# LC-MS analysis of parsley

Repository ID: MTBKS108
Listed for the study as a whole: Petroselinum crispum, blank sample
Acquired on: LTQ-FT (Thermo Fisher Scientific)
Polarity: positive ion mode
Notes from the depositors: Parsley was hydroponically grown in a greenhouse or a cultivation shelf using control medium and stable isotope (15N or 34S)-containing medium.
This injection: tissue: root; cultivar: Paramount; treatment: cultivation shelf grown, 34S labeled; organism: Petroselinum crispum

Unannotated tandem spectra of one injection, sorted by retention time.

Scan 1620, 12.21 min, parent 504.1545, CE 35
[148.058,100.0]

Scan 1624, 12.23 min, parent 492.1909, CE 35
[147.957,100.0]
[183.023,7.9]

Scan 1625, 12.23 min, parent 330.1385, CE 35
[129.985,7.8]
[148.049,100.0]
[239.147,13.4]
[312.247,14.3]

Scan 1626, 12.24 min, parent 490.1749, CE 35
[148.064,100.0]
[184.061,5.7]
[264.085,7.6]
[360.165,76.9]
[361.165,24.0]
[378.163,67.4]
[379.257,14.6]
[472.429,5.4]

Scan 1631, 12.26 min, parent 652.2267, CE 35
[271.108,8.8]
[288.890,32.9]
[310.131,22.6]
[325.028,100.0]
[342.117,9.7]
[342.922,23.5]
[472.220,11.6]
[486.438,15.6]
[490.181,63.2]
[504.512,15.5]

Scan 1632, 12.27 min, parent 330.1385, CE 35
[147.924,100.0]
[194.984,4.1]
[229.945,5.1]
[239.140,38.5]
[285.893,6.2]
[312.198,34.9]

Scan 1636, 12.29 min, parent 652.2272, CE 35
[271.098,17.7]
[288.955,39.5]
[310.108,25.0]
[324.359,13.8]
[325.035,100.0]
[343.096,13.2]
[472.212,12.0]
[486.894,22.4]
[489.964,81.6]

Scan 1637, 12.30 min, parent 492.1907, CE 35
[148.086,100.0]
[183.087,9.1]

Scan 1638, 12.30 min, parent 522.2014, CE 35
[147.963,100.0]
[165.060,6.0]
[183.084,58.5]
[324.998,37.8]
[340.156,29.0]
[342.102,4.8]
[343.013,15.3]
[374.853,4.8]
[486.855,19.0]
[504.924,25.9]

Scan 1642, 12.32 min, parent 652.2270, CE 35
[270.893,5.8]
[288.910,8.6]
[306.881,4.5]
[310.126,25.8]
[324.393,14.8]
[325.096,88.2]
[342.953,25.3]
[472.318,4.2]
[486.864,10.2]
[490.061,100.0]

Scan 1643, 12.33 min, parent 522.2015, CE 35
[147.969,100.0]
[183.038,50.0]
[289.181,10.4]
[324.400,22.7]
[325.108,81.3]
[340.039,25.0]
[342.888,32.6]
[486.887,31.3]
[503.867,10.3]
[504.757,50.6]

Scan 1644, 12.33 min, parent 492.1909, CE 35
[148.040,100.0]
[182.991,10.2]

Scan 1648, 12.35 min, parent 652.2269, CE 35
[288.981,8.8]
[306.826,4.7]
[309.927,18.6]
[324.909,81.8]
[342.051,4.7]
[472.041,4.1]
[486.799,4.7]
[489.939,100.0]

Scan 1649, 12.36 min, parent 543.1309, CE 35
[363.202,6.2]
[381.159,100.0]

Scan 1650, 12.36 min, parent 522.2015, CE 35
[148.089,51.7]
[183.004,24.5]
[271.194,12.9]
[323.739,7.2]
[325.035,100.0]
[340.148,14.2]
[342.930,29.2]
[486.890,39.2]
[504.024,11.3]
[504.781,48.9]

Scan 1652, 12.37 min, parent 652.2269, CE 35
[288.867,8.7]
[310.058,38.7]
[324.954,93.9]
[342.688,12.4]
[490.022,100.0]
[634.063,4.7]

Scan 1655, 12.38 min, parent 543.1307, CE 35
[363.149,5.7]
[381.118,100.0]

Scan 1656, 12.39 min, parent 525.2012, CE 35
[353.858,13.6]
[363.312,41.3]
[427.114,4.3]
[444.293,100.0]
[464.866,5.6]

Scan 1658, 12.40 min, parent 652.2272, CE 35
[289.044,8.9]
[310.162,22.5]
[324.930,93.9]
[342.768,10.5]
[489.304,12.8]
[490.127,100.0]

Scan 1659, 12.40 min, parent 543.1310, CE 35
[381.150,100.0]

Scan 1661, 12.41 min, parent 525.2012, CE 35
[362.665,56.0]
[434.883,4.2]
[443.217,23.9]
[443.919,100.0]

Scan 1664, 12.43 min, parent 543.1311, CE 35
[363.122,4.2]
[381.177,100.0]

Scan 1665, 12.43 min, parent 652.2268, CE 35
[288.977,4.6]
[310.207,14.3]
[324.887,56.2]
[343.054,5.1]
[486.740,8.3]
[490.041,100.0]

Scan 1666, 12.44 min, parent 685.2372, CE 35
[684.800,100.0]

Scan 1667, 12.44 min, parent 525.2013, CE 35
[362.803,21.6]
[443.657,100.0]

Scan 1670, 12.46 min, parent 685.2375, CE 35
[598.669,100.0]

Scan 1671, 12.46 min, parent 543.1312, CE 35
[381.193,100.0]

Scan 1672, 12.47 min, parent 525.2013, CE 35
[362.415,15.4]
[363.142,8.6]
[434.947,5.6]
[443.806,100.0]
[445.002,4.2]

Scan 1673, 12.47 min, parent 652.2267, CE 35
[307.267,5.3]
[310.064,23.2]
[324.888,55.9]
[326.131,4.4]
[327.110,4.8]
[489.393,10.0]
[490.101,100.0]

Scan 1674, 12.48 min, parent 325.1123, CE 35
[96.964,9.6]
[126.932,13.8]
[144.933,25.8]
[162.995,100.0]
[268.197,84.6]
[269.224,21.5]
[271.098,27.0]
[288.157,10.1]
[288.920,66.2]
[307.182,9.1]

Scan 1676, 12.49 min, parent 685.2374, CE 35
[522.941,66.0]
[625.079,100.0]

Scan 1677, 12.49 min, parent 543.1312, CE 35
[381.169,100.0]

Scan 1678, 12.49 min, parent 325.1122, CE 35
[97.020,11.5]
[126.909,13.0]
[144.839,32.0]
[162.985,100.0]
[258.986,11.1]
[268.145,86.4]
[269.190,21.5]
[271.092,31.5]
[288.859,79.5]
[307.033,14.0]

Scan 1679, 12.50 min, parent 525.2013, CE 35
[185.161,6.5]
[270.144,11.8]
[363.268,100.0]
[434.973,14.7]
[444.248,43.3]
[444.872,11.4]

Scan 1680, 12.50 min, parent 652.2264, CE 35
[288.789,12.4]
[306.365,8.6]
[310.224,21.1]
[325.025,76.0]
[326.997,10.3]
[342.314,20.8]
[420.889,8.6]
[489.521,27.3]
[490.212,100.0]
[624.329,7.5]

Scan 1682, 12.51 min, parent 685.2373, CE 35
[284.399,100.0]

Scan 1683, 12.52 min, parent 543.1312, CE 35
[381.128,100.0]

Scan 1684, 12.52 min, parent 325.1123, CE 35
[126.964,17.4]
[144.945,32.0]
[163.021,100.0]
[259.040,10.3]
[268.196,76.0]
[269.171,20.1]
[271.069,38.2]
[288.249,16.4]
[288.988,91.1]
[306.916,15.1]

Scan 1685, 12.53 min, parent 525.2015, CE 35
[319.320,4.6]
[353.833,14.6]
[355.800,10.3]
[363.199,100.0]
[405.292,9.2]
[434.753,10.6]
[444.283,53.8]
[448.049,4.2]

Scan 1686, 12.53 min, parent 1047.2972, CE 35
[381.309,98.6]
[919.921,38.7]
[1028.594,100.0]

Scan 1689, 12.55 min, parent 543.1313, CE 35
[381.133,100.0]

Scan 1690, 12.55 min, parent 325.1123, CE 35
[126.928,17.3]
[144.922,35.4]
[162.986,87.6]
[258.909,13.9]
[268.182,93.7]
[269.197,25.8]
[271.020,37.1]
[288.173,10.7]
[288.885,100.0]
[306.948,12.6]

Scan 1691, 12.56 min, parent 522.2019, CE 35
[232.144,27.7]
[268.291,38.0]
[271.172,86.6]
[284.212,9.5]
[296.288,77.0]
[297.233,100.0]
[383.406,38.3]
[392.754,20.1]
[486.654,43.5]
[505.034,41.6]

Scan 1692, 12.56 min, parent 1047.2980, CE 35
[379.672,22.6]
[441.424,42.5]
[885.208,64.1]
[1004.067,100.0]

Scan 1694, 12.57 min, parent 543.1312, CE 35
[381.132,100.0]

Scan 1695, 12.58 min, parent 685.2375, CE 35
[519.185,100.0]
[523.390,84.0]
[547.322,49.5]

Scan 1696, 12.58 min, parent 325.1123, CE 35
[127.001,13.4]
[144.865,22.3]
[162.905,66.7]
[253.087,7.4]
[259.026,7.4]
[268.198,100.0]
[269.186,24.9]
[271.026,23.8]
[288.883,77.8]
[307.191,10.0]

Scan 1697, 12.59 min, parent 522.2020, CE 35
[162.913,34.0]
[288.863,42.2]
[297.270,19.2]
[325.193,100.0]
[342.908,55.1]
[486.472,32.4]
[487.161,28.6]
[504.149,52.5]
[504.930,32.7]
[506.723,19.9]

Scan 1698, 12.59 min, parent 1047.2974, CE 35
[529.666,100.0]
[825.101,23.7]

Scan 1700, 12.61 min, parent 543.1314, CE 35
[381.187,100.0]

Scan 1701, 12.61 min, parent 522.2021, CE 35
[162.972,12.3]
[270.128,10.5]
[324.952,100.0]
[343.235,16.6]
[422.314,7.2]
[468.661,7.7]
[486.650,31.7]
[502.589,7.0]
[504.183,38.7]
[504.900,52.1]

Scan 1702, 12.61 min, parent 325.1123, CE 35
[126.911,7.7]
[144.900,13.1]
[162.959,38.3]
[258.980,5.3]
[268.168,100.0]
[269.259,22.1]
[271.085,15.8]
[288.278,10.1]
[288.967,38.4]
[307.015,6.3]

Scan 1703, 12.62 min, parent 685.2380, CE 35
[359.959,100.0]
[447.482,31.2]
[523.209,89.7]
[545.398,25.1]
[573.224,21.4]
[587.080,23.3]

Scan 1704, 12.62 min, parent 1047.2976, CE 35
[482.411,22.5]
[525.132,23.5]
[635.178,27.8]
[663.131,65.1]
[765.342,19.3]
[794.494,100.0]
[825.150,50.9]
[874.337,96.3]
[915.639,35.7]
[965.495,28.0]

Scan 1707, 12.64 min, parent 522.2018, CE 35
[163.065,10.2]
[270.727,4.6]
[324.315,13.1]
[325.043,100.0]
[342.188,9.4]
[342.934,26.4]
[486.780,33.2]
[503.898,18.8]
[504.814,82.2]

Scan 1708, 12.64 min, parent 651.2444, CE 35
[306.057,29.2]
[397.223,29.5]
[455.126,38.9]
[470.949,36.5]
[487.177,37.2]
[488.115,31.4]
[489.053,100.0]
[498.875,43.2]
[519.229,31.3]
[633.028,29.5]

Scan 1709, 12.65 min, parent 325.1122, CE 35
[126.922,4.7]
[144.968,8.2]
[162.937,26.7]
[212.050,4.0]
[258.853,4.2]
[268.176,100.0]
[269.295,20.5]
[271.026,11.2]
[288.995,27.8]
[307.023,5.0]

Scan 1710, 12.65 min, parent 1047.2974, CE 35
[366.125,12.4]
[367.392,14.5]
[539.453,22.9]
[763.179,23.0]
[793.192,21.3]
[794.329,60.8]
[884.026,31.8]
[914.452,100.0]
[951.958,37.1]
[1028.643,18.5]

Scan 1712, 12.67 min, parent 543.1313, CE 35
[381.131,100.0]

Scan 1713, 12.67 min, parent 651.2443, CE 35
[246.984,48.6]
[288.700,52.9]
[297.169,53.4]
[325.168,100.0]
[369.051,41.4]
[383.199,38.0]
[451.253,79.6]
[469.401,50.6]
[485.051,82.8]
[487.540,42.7]

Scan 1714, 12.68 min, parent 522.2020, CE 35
[162.908,10.7]
[178.096,6.0]
[289.018,10.0]
[324.388,16.1]
[325.054,100.0]
[342.220,17.2]
[342.880,29.6]
[486.826,29.4]
[504.209,40.0]
[504.994,35.0]

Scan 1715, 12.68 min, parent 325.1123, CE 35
[144.962,5.6]
[162.938,17.8]
[268.145,100.0]
[269.231,22.7]
[271.082,5.8]
[289.007,17.7]

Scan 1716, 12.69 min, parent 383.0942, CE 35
[221.070,52.4]
[224.928,4.8]
[235.082,4.8]
[291.189,16.3]
[292.079,10.4]
[293.044,15.3]
[323.128,6.7]
[364.078,12.1]
[365.111,100.0]
[366.141,13.7]

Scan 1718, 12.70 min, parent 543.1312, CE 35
[381.110,100.0]

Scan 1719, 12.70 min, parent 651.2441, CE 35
[309.256,81.9]
[339.162,55.8]
[350.958,64.0]
[469.368,100.0]
[487.934,77.1]
[489.070,53.3]
[513.130,89.5]
[561.104,42.8]
[631.013,57.5]
[633.094,55.4]

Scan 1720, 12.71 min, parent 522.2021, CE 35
[162.913,8.1]
[324.189,6.1]
[324.998,100.0]
[341.930,12.1]
[342.811,40.7]
[359.788,5.8]
[451.142,7.0]
[486.813,29.1]
[504.083,17.3]
[504.874,48.9]

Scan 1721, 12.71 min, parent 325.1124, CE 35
[162.986,9.8]
[268.157,100.0]
[269.163,19.1]
[288.981,7.3]

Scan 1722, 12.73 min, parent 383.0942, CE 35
[200.930,15.6]
[202.860,8.1]
[204.130,6.5]
[219.019,6.0]
[221.064,43.6]
[234.952,19.2]
[278.065,4.5]
[337.038,5.0]
[365.014,100.0]
[366.227,18.5]

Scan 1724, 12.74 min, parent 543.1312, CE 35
[381.217,100.0]

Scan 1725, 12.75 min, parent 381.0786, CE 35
[200.928,70.3]
[204.173,19.6]
[219.024,100.0]
[235.164,34.7]
[289.265,12.7]
[290.207,22.9]
[300.005,5.5]
[321.252,5.6]
[363.304,15.9]
[364.440,5.6]

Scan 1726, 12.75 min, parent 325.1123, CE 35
[144.968,4.1]
[162.952,8.3]
[268.184,100.0]
[269.269,18.1]
[271.109,4.2]
[288.864,8.8]

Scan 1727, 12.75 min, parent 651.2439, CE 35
[369.057,53.7]
[437.291,38.8]
[469.197,100.0]
[487.944,47.2]
[489.028,74.2]
[495.179,27.0]
[532.157,29.2]
[553.556,64.3]
[580.188,47.3]
[632.163,76.7]

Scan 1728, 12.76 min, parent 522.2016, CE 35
[163.007,12.3]
[179.906,12.1]
[324.164,15.1]
[325.110,100.0]
[342.908,39.4]
[400.031,7.6]
[451.057,7.1]
[503.210,7.9]
[504.264,41.4]
[504.988,55.8]

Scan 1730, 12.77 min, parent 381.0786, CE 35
[201.009,96.6]
[204.101,22.6]
[219.028,100.0]
[235.008,10.0]
[277.051,5.0]
[290.156,13.1]
[334.956,5.1]

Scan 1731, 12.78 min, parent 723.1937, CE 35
[336.941,100.0]
[396.974,54.8]
[543.702,93.8]

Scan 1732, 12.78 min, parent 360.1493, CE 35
[144.989,5.3]
[163.015,5.8]
[180.028,9.4]
[198.037,7.5]
[258.868,5.6]
[288.870,20.3]
[306.964,11.4]
[324.122,18.2]
[324.990,100.0]
[342.803,77.8]

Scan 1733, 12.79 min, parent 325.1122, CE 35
[126.946,4.9]
[144.874,7.7]
[162.955,13.3]
[212.101,4.0]
[258.933,4.6]
[268.157,100.0]
[269.215,19.0]
[271.098,12.1]
[289.076,29.0]

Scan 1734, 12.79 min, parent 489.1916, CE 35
[146.164,15.3]
[147.065,100.0]
[309.100,4.3]
[327.122,10.7]
[359.992,14.7]
[378.286,20.0]

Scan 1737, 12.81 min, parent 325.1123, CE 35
[126.975,10.1]
[145.005,19.0]
[162.958,34.3]
[253.056,10.2]
[258.939,13.2]
[268.160,100.0]
[269.213,20.9]
[271.065,34.3]
[288.139,13.1]
[288.903,95.0]

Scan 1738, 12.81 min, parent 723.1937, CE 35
[441.031,100.0]

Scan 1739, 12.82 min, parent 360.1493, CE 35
[163.035,5.3]
[180.063,6.3]
[198.107,6.3]
[276.824,5.2]
[289.003,19.3]
[306.822,15.0]
[324.135,15.3]
[324.908,100.0]
[342.086,5.6]
[342.825,68.6]

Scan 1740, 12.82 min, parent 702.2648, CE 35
[335.557,37.6]
[540.529,100.0]
[588.695,72.3]
[643.914,30.8]

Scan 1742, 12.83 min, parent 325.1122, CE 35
[127.009,11.9]
[144.870,17.8]
[162.948,23.5]
[252.965,10.2]
[258.877,17.2]
[268.170,23.0]
[269.236,7.9]
[271.003,31.8]
[288.812,100.0]
[307.137,6.9]

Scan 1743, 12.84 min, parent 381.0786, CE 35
[125.967,4.9]
[200.940,68.7]
[204.156,20.1]
[219.133,100.0]

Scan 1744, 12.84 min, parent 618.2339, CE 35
[223.240,21.7]
[225.021,16.3]
[421.864,55.9]
[485.340,38.6]
[558.861,100.0]
[573.556,25.8]

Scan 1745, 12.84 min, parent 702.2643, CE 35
[395.466,37.2]
[510.193,16.9]
[602.771,18.6]
[640.515,75.2]
[656.158,23.8]
[674.958,100.0]

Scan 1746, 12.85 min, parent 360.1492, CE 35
[126.956,5.1]
[162.894,4.8]
[179.978,5.8]
[198.114,6.9]
[288.872,17.2]
[307.044,9.0]
[323.959,11.9]
[324.892,100.0]
[342.212,14.1]
[342.994,54.5]

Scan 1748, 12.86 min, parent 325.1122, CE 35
[127.043,11.4]
[144.991,15.9]
[162.885,24.3]
[252.930,9.7]
[258.931,9.9]
[268.230,10.4]
[271.068,30.7]
[288.822,100.0]
[307.011,7.4]

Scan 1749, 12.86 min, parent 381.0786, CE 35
[201.056,100.0]
[204.240,11.5]
[205.228,5.3]
[219.036,99.9]

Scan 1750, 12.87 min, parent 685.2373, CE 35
[347.269,20.1]
[527.695,85.3]
[598.560,100.0]

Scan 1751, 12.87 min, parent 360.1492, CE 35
[162.955,5.3]
[180.020,5.9]
[198.064,5.4]
[276.841,4.5]
[289.093,12.4]
[306.903,9.7]
[324.127,13.5]
[324.973,100.0]
[342.310,17.0]
[342.931,52.1]

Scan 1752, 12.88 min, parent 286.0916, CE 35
[123.938,100.0]

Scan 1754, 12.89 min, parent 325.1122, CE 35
[126.963,11.4]
[144.990,18.9]
[162.917,26.9]
[253.073,10.3]
[259.048,12.4]
[268.220,10.1]
[271.019,33.3]
[288.199,16.0]
[288.941,100.0]
[307.181,8.6]

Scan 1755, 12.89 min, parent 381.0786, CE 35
[201.047,100.0]
[219.028,87.9]
[362.100,4.5]

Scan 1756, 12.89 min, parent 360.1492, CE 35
[162.923,6.4]
[179.994,5.6]
[198.088,4.5]
[276.699,5.6]
[289.075,14.3]
[306.940,8.0]
[324.793,100.0]
[342.033,8.9]
[342.873,59.0]

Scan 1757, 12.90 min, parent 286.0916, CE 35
[123.906,100.0]

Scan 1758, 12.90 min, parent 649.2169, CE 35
[325.338,55.7]
[453.356,100.0]
[606.077,73.6]
[631.663,36.9]

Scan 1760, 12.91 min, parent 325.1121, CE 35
[126.975,14.4]
[144.914,22.8]
[163.053,28.0]
[247.102,5.9]
[253.038,15.4]
[258.863,19.7]
[268.187,9.6]
[271.047,38.8]
[289.002,100.0]
[307.068,11.1]

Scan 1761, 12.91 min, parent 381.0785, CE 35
[200.956,100.0]
[219.052,77.4]
[363.496,8.6]

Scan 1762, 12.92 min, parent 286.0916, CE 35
[123.953,100.0]
